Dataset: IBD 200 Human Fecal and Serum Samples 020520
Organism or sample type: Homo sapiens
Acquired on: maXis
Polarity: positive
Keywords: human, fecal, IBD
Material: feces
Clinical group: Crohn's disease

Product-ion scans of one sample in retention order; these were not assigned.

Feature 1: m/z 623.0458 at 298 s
331.954 | 10
393.970 | 23
413.977 | 13
415.973 | 13
455.988 | 21
475.994 | 23
477.989 | 38
540.007 | 100
541.009 | 10
558.017 | 35

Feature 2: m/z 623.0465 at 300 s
331.955 | 9
393.971 | 18
413.977 | 11
415.971 | 12
455.988 | 14
475.994 | 18
477.989 | 35
540.006 | 100
541.007 | 10
558.018 | 30

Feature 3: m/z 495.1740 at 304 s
127.035 | 21
133.045 | 13
153.050 | 100
207.072 | 12
333.097 | 14
361.126 | 20
449.144 | 17
450.149 | 12
477.152 | 77
478.152 | 23

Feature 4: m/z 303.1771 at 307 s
123.043 | 13
124.077 | 18
170.067 | 14
198.128 | 15
213.100 | 16
214.115 | 14
215.116 | 24
230.138 | 13
243.150 | 100
244.150 | 20

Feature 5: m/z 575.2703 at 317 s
250.103 | 21
276.117 | 6
292.150 | 24
293.152 | 5
380.166 | 9
422.214 | 16
440.223 | 100
441.227 | 30
442.227 | 6
466.202 | 11

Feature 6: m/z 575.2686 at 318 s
250.102 | 86
251.105 | 18
276.118 | 34
292.150 | 72
362.155 | 26
380.166 | 45
422.213 | 25
440.223 | 100
441.227 | 28
466.203 | 26

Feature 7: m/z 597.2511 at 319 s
180.099 | 24
408.193 | 11
440.222 | 16
471.137 | 22
488.182 | 100
489.152 | 23
527.165 | 20
535.233 | 35
536.240 | 28
537.218 | 16

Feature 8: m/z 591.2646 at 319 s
266.104 | 14
292.148 | 15
438.212 | 15
440.223 | 77
441.228 | 10
456.219 | 100
457.224 | 42
466.193 | 13
482.192 | 15
483.206 | 10

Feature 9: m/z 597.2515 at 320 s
219.013 | 30
221.082 | 25
277.180 | 26
303.080 | 26
488.182 | 62
489.150 | 38
489.189 | 49
519.211 | 26
535.240 | 100
595.214 | 29

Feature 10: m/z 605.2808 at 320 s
250.102 | 19
292.153 | 9
362.160 | 10
380.161 | 12
404.205 | 10
422.208 | 18
440.223 | 100
441.228 | 22
466.200 | 32
467.205 | 20

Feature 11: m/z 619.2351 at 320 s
331.954 | 7
351.959 | 8
393.970 | 21
413.976 | 11
455.988 | 22
475.994 | 17
477.990 | 34
540.006 | 100
541.007 | 10
558.017 | 28

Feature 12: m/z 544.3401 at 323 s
103.037 | 10
162.112 | 100
211.142 | 12
213.160 | 15
236.093 | 15
337.255 | 15
420.230 | 17
490.293 | 23
510.085 | 11
528.101 | 10

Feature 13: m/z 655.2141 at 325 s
113.024 | 4
114.025 | 4
141.019 | 4
363.117 | 4
451.159 | 5
479.166 | 100
480.169 | 37
481.170 | 6
521.180 | 4
619.238 | 4

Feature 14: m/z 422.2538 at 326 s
108.079 | 2
130.065 | 100
131.069 | 14
150.092 | 4
168.101 | 30
169.105 | 5
180.101 | 19
233.166 | 4
275.176 | 4
293.184 | 6

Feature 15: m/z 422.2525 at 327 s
108.079 | 10
109.102 | 4
123.043 | 5
130.064 | 100
131.068 | 13
150.090 | 5
157.012 | 4
157.105 | 4
168.102 | 36
180.101 | 27

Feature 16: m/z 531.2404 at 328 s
175.119 | 7
276.120 | 16
292.151 | 8
336.144 | 12
336.170 | 8
354.149 | 36
355.153 | 9
396.195 | 100
397.200 | 34
422.177 | 23

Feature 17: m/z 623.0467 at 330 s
331.955 | 9
393.969 | 19
413.977 | 13
415.973 | 11
455.991 | 17
475.992 | 19
477.991 | 36
540.006 | 100
541.005 | 10
558.017 | 34

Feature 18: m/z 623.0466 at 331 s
331.953 | 10
393.972 | 14
413.975 | 15
415.971 | 12
455.989 | 14
475.991 | 21
477.989 | 34
540.006 | 100
541.009 | 10
558.016 | 42

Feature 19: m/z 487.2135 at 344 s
108.044 | 22
162.112 | 47
250.102 | 100
251.105 | 19
310.124 | 92
311.128 | 26
336.104 | 11
352.169 | 30
378.151 | 71
379.153 | 17

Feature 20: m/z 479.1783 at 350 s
127.035 | 51
133.044 | 22
151.034 | 12
153.050 | 100
293.067 | 22
295.081 | 13
321.098 | 12
335.113 | 18
363.142 | 18
409.113 | 10

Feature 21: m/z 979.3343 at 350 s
479.168 | 12
480.168 | 6
482.172 | 1
501.149 | 100
502.153 | 23
503.149 | 8
504.162 | 1

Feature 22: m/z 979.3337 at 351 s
297.099 | 1
479.168 | 13
480.184 | 1
481.163 | 1
501.148 | 100
502.154 | 26
502.232 | 1
503.139 | 5
504.162 | 2

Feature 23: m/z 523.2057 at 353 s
127.034 | 23
133.044 | 25
153.051 | 100
293.065 | 30
335.114 | 30
337.129 | 15
363.124 | 15
373.091 | 14
415.139 | 16
495.187 | 40

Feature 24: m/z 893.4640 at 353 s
209.082 | 3
369.184 | 5
415.283 | 4
479.182 | 5
501.149 | 100
502.150 | 16
503.150 | 10

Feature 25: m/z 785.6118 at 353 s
121.101 | 5
135.119 | 5
175.146 | 7
247.165 | 5
321.260 | 5
339.264 | 14
340.268 | 8
357.277 | 100
358.284 | 42
375.292 | 11

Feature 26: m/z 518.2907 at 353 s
127.036 | 31
153.051 | 100
293.066 | 36
335.113 | 45
363.124 | 23
373.095 | 23
415.139 | 26
431.248 | 26
453.139 | 25
495.187 | 71

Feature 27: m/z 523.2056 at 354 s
127.035 | 40
133.045 | 13
153.050 | 100
293.066 | 32
335.112 | 28
363.122 | 18
373.092 | 16
415.139 | 19
453.141 | 16
495.187 | 36

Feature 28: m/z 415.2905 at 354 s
105.069 | 7
107.084 | 13
119.086 | 9
121.100 | 7
133.102 | 10
147.117 | 8
149.132 | 7
219.175 | 10
357.276 | 12
413.264 | 100

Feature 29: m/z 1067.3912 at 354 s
479.165 | 4
523.195 | 16
524.190 | 7
545.177 | 100
546.179 | 21
547.178 | 12
547.233 | 4
972.970 | 3

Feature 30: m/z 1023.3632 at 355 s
480.184 | 5
523.193 | 10
545.174 | 100
546.180 | 27
547.180 | 8
973.405 | 4

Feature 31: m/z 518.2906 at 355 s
127.035 | 32
153.050 | 100
293.067 | 49
295.081 | 20
335.111 | 33
363.120 | 31
373.090 | 21
415.140 | 26
453.144 | 22
495.185 | 46

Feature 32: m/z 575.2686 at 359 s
250.102 | 28
276.117 | 10
292.149 | 27
362.156 | 9
380.165 | 16
422.213 | 16
440.224 | 100
441.226 | 29
466.203 | 28
467.206 | 8

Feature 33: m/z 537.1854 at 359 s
127.035 | 33
153.050 | 100
234.084 | 19
293.064 | 29
335.114 | 22
337.125 | 17
363.126 | 18
391.142 | 16
467.119 | 20
509.166 | 38

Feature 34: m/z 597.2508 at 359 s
440.222 | 14
466.206 | 13
488.183 | 100
489.187 | 37
527.162 | 9
535.241 | 20
536.254 | 9
537.219 | 11
579.224 | 53
580.231 | 21

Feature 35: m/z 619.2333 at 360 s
331.953 | 10
393.969 | 13
413.980 | 9
415.975 | 8
455.985 | 14
475.992 | 17
477.990 | 35
515.171 | 10
540.007 | 100
558.017 | 25

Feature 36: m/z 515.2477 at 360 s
238.102 | 14
320.145 | 25
321.150 | 6
338.155 | 77
339.158 | 21
346.125 | 7
380.201 | 100
381.205 | 30
406.181 | 44
407.184 | 11

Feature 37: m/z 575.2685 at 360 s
250.102 | 23
276.116 | 8
292.149 | 27
362.156 | 8
380.165 | 19
422.213 | 13
440.223 | 100
441.227 | 28
466.203 | 24
467.206 | 7

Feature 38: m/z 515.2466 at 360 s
238.102 | 18
306.129 | 7
320.144 | 24
338.155 | 80
339.158 | 22
346.122 | 6
380.201 | 100
381.206 | 25
406.182 | 39
407.184 | 12

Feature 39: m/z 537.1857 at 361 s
127.034 | 51
133.048 | 15
153.051 | 100
293.065 | 33
335.112 | 29
363.116 | 16
373.089 | 18
415.143 | 14
509.161 | 24
535.322 | 25

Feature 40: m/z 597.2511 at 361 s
488.183 | 100
489.188 | 46
535.234 | 22
537.218 | 37
553.192 | 33
559.197 | 81
560.186 | 21
571.192 | 36
572.198 | 30
579.230 | 54

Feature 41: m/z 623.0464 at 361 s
393.970 | 16
413.976 | 8
415.970 | 12
455.986 | 16
475.992 | 13
477.991 | 34
540.006 | 100
541.005 | 6
558.017 | 26
559.020 | 5

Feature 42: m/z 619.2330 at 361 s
331.952 | 7
393.969 | 14
413.975 | 11
415.973 | 7
455.986 | 16
475.994 | 18
477.990 | 30
540.005 | 100
541.011 | 9
558.014 | 26

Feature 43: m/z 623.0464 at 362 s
331.952 | 7
393.970 | 15
413.975 | 12
415.970 | 14
455.987 | 11
475.994 | 18
477.988 | 32
540.006 | 100
541.007 | 8
558.016 | 35

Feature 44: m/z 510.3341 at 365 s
147.115 | 35
201.163 | 38
215.178 | 45
218.082 | 68
236.091 | 100
321.257 | 43
339.266 | 64
380.202 | 38
492.311 | 82
493.316 | 32

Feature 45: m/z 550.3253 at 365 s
149.134 | 4
433.232 | 4
514.301 | 8
515.293 | 3
532.304 | 100
533.310 | 41
534.311 | 9
548.302 | 17

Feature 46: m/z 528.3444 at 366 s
149.131 | 30
154.048 | 25
215.179 | 32
229.158 | 30
236.091 | 74
321.259 | 46
339.267 | 83
340.274 | 25
492.309 | 100
493.314 | 44

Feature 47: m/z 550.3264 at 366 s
123.038 | 7
147.115 | 6
498.268 | 5
504.274 | 5
514.295 | 12
532.303 | 100
533.304 | 38
534.305 | 11
547.350 | 5
548.295 | 6

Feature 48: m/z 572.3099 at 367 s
287.036 | 33
318.166 | 31
418.123 | 36
422.214 | 48
440.222 | 100
466.199 | 33
469.257 | 32
528.300 | 95
529.310 | 39

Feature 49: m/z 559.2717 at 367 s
250.101 | 20
251.107 | 6
276.118 | 8
292.148 | 27
293.152 | 6
380.163 | 17
422.212 | 11
440.223 | 100
441.225 | 26
466.202 | 15

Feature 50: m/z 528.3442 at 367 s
135.116 | 36
161.132 | 38
201.163 | 34
215.179 | 44
218.082 | 36
236.090 | 81
321.257 | 42
339.268 | 73
492.312 | 100
493.313 | 42

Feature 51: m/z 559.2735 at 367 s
250.102 | 27
276.117 | 9
292.149 | 24
293.154 | 6
362.153 | 8
380.165 | 20
422.212 | 18
440.222 | 100
441.226 | 23
466.202 | 17

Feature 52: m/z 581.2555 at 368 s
221.116 | 51
470.170 | 42
488.186 | 100
519.240 | 60
520.241 | 76
546.373 | 66
558.006 | 45
579.327 | 36

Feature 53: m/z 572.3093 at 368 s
163.068 | 53
221.120 | 45
253.101 | 71
268.122 | 53
292.150 | 65
379.219 | 48
528.304 | 100
529.302 | 43

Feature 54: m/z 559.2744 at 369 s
250.102 | 39
251.104 | 9
276.117 | 23
292.149 | 42
380.166 | 26
422.215 | 24
423.214 | 8
440.223 | 100
441.225 | 36
466.200 | 20

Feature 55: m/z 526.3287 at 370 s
145.100 | 40
149.132 | 17
199.148 | 14
201.163 | 15
215.178 | 12
309.257 | 100
310.261 | 25
337.252 | 24
355.263 | 44
356.266 | 13

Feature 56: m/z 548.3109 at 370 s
173.134 | 8
193.084 | 8
310.054 | 8
377.116 | 10
512.272 | 26
513.284 | 17
530.286 | 100
531.289 | 32
532.303 | 24

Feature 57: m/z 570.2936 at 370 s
111.081 | 47
123.044 | 94
137.054 | 49
225.152 | 44
239.084 | 42
250.115 | 44
438.205 | 82
526.301 | 100
528.297 | 46

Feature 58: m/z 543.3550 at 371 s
107.084 | 53
149.098 | 41
149.129 | 52
197.079 | 46
237.109 | 60
309.254 | 90
337.254 | 55
355.262 | 100
520.267 | 41
530.289 | 66

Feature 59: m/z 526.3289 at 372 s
145.100 | 53
149.131 | 18
199.147 | 17
201.164 | 20
215.179 | 21
309.258 | 100
310.261 | 35
337.252 | 26
355.264 | 49
492.311 | 23

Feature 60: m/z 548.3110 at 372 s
123.045 | 16
135.048 | 16
180.100 | 28
269.142 | 18
413.268 | 16
512.280 | 28
530.286 | 100
532.297 | 55
545.342 | 22
546.317 | 18

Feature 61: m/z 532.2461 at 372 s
250.100 | 38
276.120 | 12
292.151 | 15
336.137 | 20
354.149 | 44
396.194 | 100
397.199 | 34
422.179 | 63
423.187 | 14
493.318 | 9

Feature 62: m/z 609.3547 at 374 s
193.058 | 6
207.096 | 9
321.261 | 7
357.279 | 100
358.280 | 21
394.261 | 8
431.250 | 18
432.248 | 10
449.258 | 31
450.263 | 9

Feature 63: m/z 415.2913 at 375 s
121.101 | 31
133.098 | 27
147.115 | 28
161.132 | 29
215.182 | 25
357.278 | 100
358.275 | 27
395.230 | 27
396.230 | 32
413.239 | 43

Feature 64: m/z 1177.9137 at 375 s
357.277 | 82
358.283 | 14
375.290 | 46
376.291 | 9
393.298 | 8
767.592 | 8
768.585 | 9
785.595 | 100
786.593 | 49
787.603 | 12

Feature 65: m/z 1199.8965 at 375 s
415.281 | 86
416.283 | 16
417.288 | 5
433.300 | 5
807.576 | 100
808.576 | 45
809.585 | 17
810.594 | 3

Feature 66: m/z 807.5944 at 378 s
181.084 | 1
267.119 | 2
413.266 | 30
414.270 | 9
415.282 | 100
416.285 | 27
417.288 | 4
433.295 | 7
437.198 | 2
456.307 | 2

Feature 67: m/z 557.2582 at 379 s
250.101 | 25
276.115 | 13
292.149 | 27
380.165 | 39
381.169 | 17
422.213 | 100
423.213 | 23
430.184 | 17
448.193 | 77
449.196 | 20

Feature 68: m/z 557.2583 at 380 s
250.104 | 50
276.118 | 31
292.151 | 50
318.130 | 18
318.163 | 23
380.165 | 34
422.210 | 100
423.215 | 25
448.191 | 74
449.192 | 16

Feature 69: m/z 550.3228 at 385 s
93.070 | 7
123.040 | 10
265.180 | 5
532.306 | 38
533.313 | 11
535.309 | 5
550.316 | 100

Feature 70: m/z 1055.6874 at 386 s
492.312 | 58
493.314 | 13
494.317 | 3
510.323 | 54
511.324 | 17
512.326 | 4
528.332 | 100
529.335 | 40
530.338 | 6
531.344 | 2

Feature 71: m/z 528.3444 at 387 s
135.116 | 14
161.132 | 14
215.179 | 23
229.158 | 15
236.091 | 31
321.258 | 26
339.268 | 54
340.272 | 14
492.310 | 100
493.314 | 36

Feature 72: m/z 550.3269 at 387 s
339.266 | 4
397.268 | 4
492.309 | 8
493.315 | 3
514.294 | 9
530.262 | 5
532.303 | 100
533.306 | 38
534.308 | 7
548.272 | 9

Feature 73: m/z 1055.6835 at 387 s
492.310 | 52
493.314 | 16
494.316 | 3
510.321 | 52
511.325 | 17
512.328 | 4
528.332 | 100
529.336 | 31
530.338 | 7
531.340 | 1

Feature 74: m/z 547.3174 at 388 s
339.268 | 12
492.311 | 100
493.315 | 31
510.323 | 21
511.323 | 8
520.292 | 15
529.798 | 9
532.301 | 49
533.308 | 9
538.295 | 10

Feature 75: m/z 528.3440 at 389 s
135.116 | 19
147.116 | 16
215.179 | 25
229.158 | 17
236.091 | 40
321.257 | 31
339.268 | 58
340.271 | 17
492.311 | 100
493.313 | 39

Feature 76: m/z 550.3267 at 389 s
339.264 | 3
397.273 | 4
492.308 | 5
493.309 | 3
514.298 | 5
530.260 | 3
532.302 | 100
533.305 | 43
534.309 | 7
548.286 | 8

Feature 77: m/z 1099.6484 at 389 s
570.285 | 4
572.297 | 100
573.300 | 40
574.303 | 10
1096.604 | 3

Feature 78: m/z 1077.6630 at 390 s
492.310 | 1
528.333 | 2
548.298 | 18
549.300 | 9
550.314 | 100
551.318 | 32
552.325 | 5
553.320 | 2
572.290 | 3
573.303 | 1

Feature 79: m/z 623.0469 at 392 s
351.961 | 7
393.971 | 19
413.975 | 12
415.971 | 13
455.987 | 13
475.996 | 22
477.991 | 32
540.006 | 100
541.007 | 12
558.016 | 28

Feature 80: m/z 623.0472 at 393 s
393.971 | 18
413.976 | 10
415.972 | 8
455.989 | 15
457.985 | 7
475.993 | 19
477.988 | 38
540.007 | 100
541.007 | 12
558.017 | 28

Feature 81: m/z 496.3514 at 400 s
86.097 | 10
104.106 | 47
123.041 | 6
125.000 | 12
166.064 | 3
184.073 | 100
185.075 | 13
253.100 | 5
313.274 | 5
478.322 | 4

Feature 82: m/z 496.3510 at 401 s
86.096 | 14
104.106 | 42
109.102 | 3
124.998 | 7
184.073 | 100
185.073 | 4
258.108 | 3
313.269 | 6
314.280 | 3
478.332 | 3

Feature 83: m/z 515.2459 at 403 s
238.103 | 12
306.130 | 11
320.144 | 29
338.154 | 73
339.158 | 19
346.125 | 7
380.201 | 100
381.204 | 28
406.181 | 69
407.184 | 19

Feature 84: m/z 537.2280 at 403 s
81.069 | 24
123.079 | 26
384.172 | 41
386.122 | 50
406.177 | 33
428.163 | 64
429.170 | 46
494.163 | 100
519.206 | 69
520.205 | 43

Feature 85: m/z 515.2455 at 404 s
238.102 | 15
306.129 | 8
320.144 | 27
338.154 | 62
339.158 | 17
346.123 | 6
380.201 | 100
381.205 | 27
406.180 | 66
407.185 | 18

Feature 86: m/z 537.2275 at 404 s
123.039 | 24
237.102 | 22
328.112 | 19
385.181 | 22
406.192 | 31
428.159 | 100
429.177 | 21
494.166 | 49
495.169 | 35
519.202 | 52

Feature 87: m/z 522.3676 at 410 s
86.095 | 12
104.106 | 39
125.003 | 4
153.053 | 4
184.073 | 100
185.080 | 10
187.143 | 4
339.288 | 9
504.337 | 5
519.201 | 4

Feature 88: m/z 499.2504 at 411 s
238.102 | 22
306.127 | 9
320.144 | 27
321.146 | 6
338.155 | 67
339.157 | 21
380.202 | 100
381.205 | 27
406.181 | 58
407.186 | 14

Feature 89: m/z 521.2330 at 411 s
86.095 | 15
104.106 | 32
123.042 | 6
166.062 | 7
167.074 | 4
184.074 | 100
339.288 | 9
384.170 | 12
428.163 | 16
519.206 | 6

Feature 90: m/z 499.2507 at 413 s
238.103 | 18
306.128 | 10
320.145 | 26
338.154 | 76
339.158 | 17
346.124 | 9
380.202 | 100
381.204 | 29
406.181 | 55
407.185 | 16

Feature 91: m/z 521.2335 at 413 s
86.098 | 15
104.106 | 47
123.041 | 15
184.073 | 100
197.071 | 14
339.287 | 10
386.122 | 12
428.166 | 49
429.172 | 13
503.208 | 10

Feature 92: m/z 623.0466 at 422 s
331.950 | 9
393.973 | 15
413.977 | 10
415.971 | 12
455.986 | 24
475.995 | 21
477.989 | 32
540.007 | 100
541.012 | 12
558.017 | 32

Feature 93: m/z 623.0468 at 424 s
331.953 | 13
393.969 | 18
413.975 | 10
415.974 | 16
455.988 | 17
475.993 | 22
477.989 | 36
540.005 | 100
541.009 | 11
558.017 | 37

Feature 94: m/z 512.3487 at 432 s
109.100 | 50
121.101 | 62
135.116 | 74
136.039 | 66
149.132 | 45
177.127 | 93
236.090 | 72
323.271 | 57
341.285 | 80
494.327 | 100

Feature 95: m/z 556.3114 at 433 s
123.043 | 37
237.112 | 28
253.142 | 19
254.110 | 19
269.134 | 19
321.179 | 17
322.172 | 18
363.097 | 17
512.310 | 100
554.309 | 21

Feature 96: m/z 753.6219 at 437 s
149.131 | 9
195.137 | 5
209.154 | 6
223.167 | 4
249.183 | 7
303.233 | 4
323.274 | 8
341.285 | 20
359.294 | 100
360.296 | 28

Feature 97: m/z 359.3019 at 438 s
79.054 | 36
93.070 | 59
95.086 | 100
107.085 | 83
109.100 | 70
121.101 | 66
133.101 | 39
135.117 | 79
149.131 | 42
163.148 | 35

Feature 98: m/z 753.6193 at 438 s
135.117 | 9
149.132 | 7
163.150 | 14
195.137 | 11
209.153 | 9
263.201 | 7
323.271 | 14
341.285 | 17
359.294 | 100
360.299 | 34

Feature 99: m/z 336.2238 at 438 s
71.086 | 6
81.069 | 8
85.101 | 6
92.049 | 10
95.085 | 9
108.043 | 42
109.099 | 13
110.060 | 10
136.039 | 100
154.051 | 10

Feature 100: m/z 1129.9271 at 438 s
149.133 | 5
341.284 | 6
359.293 | 100
360.296 | 33
380.180 | 5
557.253 | 4
735.593 | 6
736.595 | 12
753.595 | 12
754.604 | 4
